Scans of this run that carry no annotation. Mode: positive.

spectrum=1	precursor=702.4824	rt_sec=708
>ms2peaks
226.955 <1.000> 702.482 <0.597> 699.451 <0.322>
158.970 <0.301> 698.954 <0.267> 684.715 <0.203>
699.956 <0.141> 362.930 <0.139> 554.386 <0.118>
389.249 <0.115> 699.734 <0.107> 467.311 <0.106>
684.466 <0.104> 438.287 <0.102> 380.244 <0.092>
175.135 <0.090> 496.324 <0.086> 700.145 <0.085>
90.982 <0.084> 157.127 <0.084> 294.941 <0.078>
641.429 <0.075> 684.960 <0.075> 700.964 <0.075>
598.399 <0.067> 554.870 <0.066> 409.267 <0.065>
700.460 <0.065> 115.082 <0.065> 700.288 <0.065>
525.350 <0.062> 583.395 <0.062> 430.913 <0.061>
605.403 <0.061> 525.855 <0.060> 411.928 <0.057>

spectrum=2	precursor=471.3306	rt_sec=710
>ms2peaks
471.330 <1.000> 469.379 <0.039>

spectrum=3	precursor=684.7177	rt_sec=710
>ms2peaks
684.716 <1.000> 467.316 <0.145> 681.221 <0.120>
681.715 <0.094> 496.330 <0.085> 681.147 <0.084>
446.283 <0.083> 681.976 <0.082> 226.956 <0.080>
380.248 <0.080> 680.970 <0.076> 525.855 <0.076>
417.272 <0.075> 666.201 <0.075> 402.261 <0.072>
681.462 <0.066> 435.284 <0.064> 670.455 <0.064>
99.088 <0.063> 525.342 <0.063> 583.377 <0.063>
554.379 <0.062> 475.302 <0.057> 433.283 <0.056>
511.846 <0.055> 438.295 <0.054> 388.243 <0.053>
682.203 <0.053> 233.177 <0.052> 671.461 <0.052>
679.468 <0.052> 87.053 <0.051> 460.309 <0.049>
115.078 <0.049> 562.367 <0.049> 681.661 <0.049>

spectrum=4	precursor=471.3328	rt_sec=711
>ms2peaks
471.333 <1.000> 469.385 <0.036>

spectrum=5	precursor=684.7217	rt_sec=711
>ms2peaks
684.719 <1.000> 681.467 <0.109> 681.234 <0.093>
680.977 <0.088> 681.805 <0.082> 533.351 <0.063>
681.974 <0.061> 409.276 <0.059> 666.213 <0.056>
525.359 <0.055> 583.393 <0.055> 380.253 <0.054>
562.378 <0.052> 505.331 <0.051> 649.435 <0.050>
117.098 <0.050> 612.416 <0.048> 637.418 <0.048>
681.142 <0.045> 186.133 <0.044> 402.261 <0.043>
467.813 <0.041> 496.337 <0.040> 679.462 <0.039>
438.287 <0.038> 475.306 <0.037> 389.257 <0.036>
431.278 <0.036> 446.301 <0.034> 547.378 <0.034>

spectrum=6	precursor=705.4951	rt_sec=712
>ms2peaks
226.957 <1.000> 702.982 <0.581> 702.733 <0.570>
702.485 <0.562> 703.241 <0.561> 703.492 <0.221>
158.971 <0.198> 684.975 <0.134> 703.732 <0.122>
362.927 <0.108> 685.475 <0.095> 669.431 <0.094>
685.236 <0.094> 497.339 <0.079> 496.330 <0.078>
389.250 <0.075> 606.387 <0.063> 351.233 <0.061>
684.460 <0.059> 90.986 <0.057> 691.477 <0.055>
554.876 <0.055> 703.433 <0.054> 554.369 <0.053>
438.285 <0.051> 584.395 <0.051> 673.471 <0.051>
525.357 <0.051>

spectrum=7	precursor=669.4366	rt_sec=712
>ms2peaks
666.209 <1.000> 666.464 <0.844> 669.433 <0.530>
666.713 <0.487> 665.961 <0.476> 226.957 <0.376>
666.965 <0.350> 158.971 <0.165> 667.459 <0.093>
90.984 <0.069> 667.214 <0.063> 87.051 <0.062>
666.145 <0.060> 667.113 <0.057> 395.256 <0.047>
583.391 <0.045> 667.783 <0.038> 352.834 <0.033>
511.341 <0.033> 554.380 <0.032> 598.390 <0.031>
612.418 <0.030> 396.091 <0.029>

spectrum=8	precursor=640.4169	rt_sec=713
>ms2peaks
637.442 <1.000> 637.188 <0.842> 640.414 <0.659>
636.940 <0.560> 637.691 <0.497> 637.946 <0.263>
226.959 <0.094> 133.095 <0.058> 158.966 <0.054>
637.383 <0.054> 298.976 <0.049>

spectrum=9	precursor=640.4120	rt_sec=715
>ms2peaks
640.406 <1.000> 637.439 <0.958> 637.189 <0.725>
636.934 <0.633> 637.685 <0.445> 637.931 <0.207>
226.957 <0.095> 638.180 <0.076> 90.984 <0.063>
617.406 <0.062> 87.052 <0.061> 230.988 <0.056>

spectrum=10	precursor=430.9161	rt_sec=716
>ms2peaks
158.969 <1.000> 90.984 <0.830> 226.954 <0.514>
429.283 <0.447> 428.309 <0.224> 163.006 <0.046>

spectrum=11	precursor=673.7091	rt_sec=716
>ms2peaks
673.711 <1.000> 670.442 <0.237> 670.942 <0.140>
496.331 <0.094> 226.952 <0.092> 438.287 <0.091>
671.444 <0.089> 669.927 <0.073> 409.261 <0.064>
87.052 <0.062> 447.296 <0.061> 670.792 <0.058>
489.338 <0.055> 496.834 <0.053> 380.242 <0.052>
554.385 <0.052> 158.968 <0.048> 467.310 <0.048>
482.320 <0.045> 583.395 <0.045> 467.806 <0.044>
670.697 <0.044> 458.300 <0.042> 640.923 <0.042>
641.436 <0.041> 435.276 <0.041> 493.339 <0.041>
670.756 <0.040>

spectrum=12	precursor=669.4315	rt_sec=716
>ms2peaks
666.460 <1.000> 666.204 <0.793> 666.709 <0.549>
669.431 <0.503> 665.956 <0.382> 226.956 <0.335>
666.963 <0.266> 158.970 <0.165> 667.112 <0.126>
667.208 <0.126> 666.785 <0.077> 667.771 <0.076>
87.050 <0.064> 667.449 <0.064> 666.138 <0.057>
554.370 <0.055> 453.316 <0.052> 90.981 <0.049>
540.357 <0.049> 482.314 <0.047> 583.394 <0.044>
666.368 <0.044> 511.337 <0.042> 175.139 <0.041>
505.342 <0.040> 598.902 <0.038> 467.305 <0.038>
646.432 <0.038> 667.500 <0.038> 667.275 <0.037>
540.841 <0.036> 306.008 <0.035>

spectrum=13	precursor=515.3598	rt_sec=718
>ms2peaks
515.358 <1.000> 176.071 <0.146> 226.960 <0.059>
469.311 <0.055> 90.984 <0.046> 158.968 <0.044>
513.347 <0.037> 318.062 <0.034>

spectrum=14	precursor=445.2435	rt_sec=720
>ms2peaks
445.243 <1.000> 399.237 <0.231> 443.334 <0.205>
443.301 <0.175> 90.983 <0.098> 175.036 <0.088>
176.070 <0.086> 158.971 <0.046> 341.203 <0.045>

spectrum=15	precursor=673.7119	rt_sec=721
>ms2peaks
673.713 <1.000> 670.433 <0.221> 670.941 <0.176>
669.934 <0.103> 525.357 <0.093> 554.378 <0.092>
671.444 <0.088> 226.960 <0.082> 409.274 <0.078>
380.250 <0.075> 352.840 <0.070> 175.138 <0.066>
380.750 <0.066> 511.338 <0.063> 467.308 <0.060>
371.234 <0.059> 415.942 <0.059> 511.838 <0.057>
389.245 <0.055> 583.400 <0.055> 438.286 <0.055>
496.332 <0.055> 671.122 <0.053> 612.423 <0.052>
409.778 <0.052> 447.300 <0.052> 489.332 <0.050>
554.865 <0.049> 670.778 <0.048>

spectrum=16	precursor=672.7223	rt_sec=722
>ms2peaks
669.930 <1.000> 669.428 <0.757> 670.429 <0.637>
670.950 <0.207> 646.432 <0.145> 554.375 <0.137>
496.829 <0.135> 158.972 <0.129> 352.832 <0.127>
670.785 <0.121> 612.407 <0.118> 226.956 <0.114>
569.382 <0.114> 525.853 <0.113> 482.312 <0.105>
438.791 <0.095> 302.866 <0.087> 438.287 <0.087>
186.130 <0.085> 554.879 <0.080> 646.936 <0.078>
402.271 <0.077>

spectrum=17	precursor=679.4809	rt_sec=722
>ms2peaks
677.408 <1.000> 525.354 <0.211> 676.450 <0.167>
675.949 <0.158> 496.336 <0.155> 438.288 <0.153>
583.395 <0.152> 467.309 <0.150> 226.954 <0.149>
554.376 <0.133> 415.950 <0.107> 409.775 <0.100>
676.968 <0.096> 496.828 <0.093> 452.786 <0.081>
108.091 <0.071> 621.413 <0.069> 233.176 <0.068>
525.854 <0.067> 641.939 <0.066> 133.091 <0.066>
505.337 <0.065> 631.398 <0.065> 409.269 <0.063>
362.828 <0.061> 677.717 <0.060> 158.968 <0.058>
421.288 <0.058> 458.303 <0.056>

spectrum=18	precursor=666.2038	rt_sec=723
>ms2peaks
226.956 <1.000> 666.208 <0.918> 662.704 <0.413>
158.969 <0.393> 662.947 <0.348> 663.203 <0.305>
663.461 <0.291> 90.983 <0.173> 467.309 <0.167>
380.253 <0.158> 554.871 <0.145> 468.311 <0.138>
664.437 <0.122> 525.852 <0.100> 554.374 <0.099>
663.694 <0.098> 447.286 <0.097> 496.330 <0.095>
409.270 <0.089> 227.960 <0.072> 409.768 <0.072>
563.373 <0.071> 233.172 <0.068> 429.280 <0.068>

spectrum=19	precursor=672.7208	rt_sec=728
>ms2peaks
669.932 <1.000> 669.435 <0.925> 670.436 <0.540>
670.923 <0.268> 371.248 <0.216> 525.355 <0.214>
453.294 <0.205> 525.848 <0.203> 352.839 <0.201>
540.363 <0.196> 409.271 <0.191> 157.129 <0.182>
554.378 <0.179> 467.313 <0.160> 117.098 <0.150>
380.242 <0.142> 438.284 <0.123> 496.843 <0.122>
576.892 <0.122> 510.765 <0.119> 670.781 <0.119>
438.796 <0.117> 175.138 <0.116> 233.183 <0.116>
477.310 <0.116> 172.111 <0.115> 442.764 <0.112>
313.209 <0.110>

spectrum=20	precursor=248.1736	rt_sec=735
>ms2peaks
124.093 <1.000> 148.092 <0.223> 165.119 <0.113>
125.097 <0.100> 107.067 <0.064> 149.094 <0.033>
83.067 <0.028> 189.121 <0.021>

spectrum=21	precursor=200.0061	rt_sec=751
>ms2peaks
176.990 <1.000> 195.001 <0.405> 158.979 <0.390>
174.994 <0.253> 140.968 <0.122> 150.964 <0.069>
168.976 <0.067> 138.974 <0.056> 84.969 <0.047>
156.985 <0.045> 106.998 <0.040> 125.011 <0.040>
178.991 <0.039> 186.944 <0.038> 177.989 <0.032>
200.008 <0.031> 120.963 <0.030> 135.953 <0.025>
170.973 <0.023> 175.990 <0.022>

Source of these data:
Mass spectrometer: impact
Sample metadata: run type: blank; method: LC-MS C18 positive ESI, maXis Impact
Tags: Chagas, fecal, Trypanosoma cruzi
MassIVE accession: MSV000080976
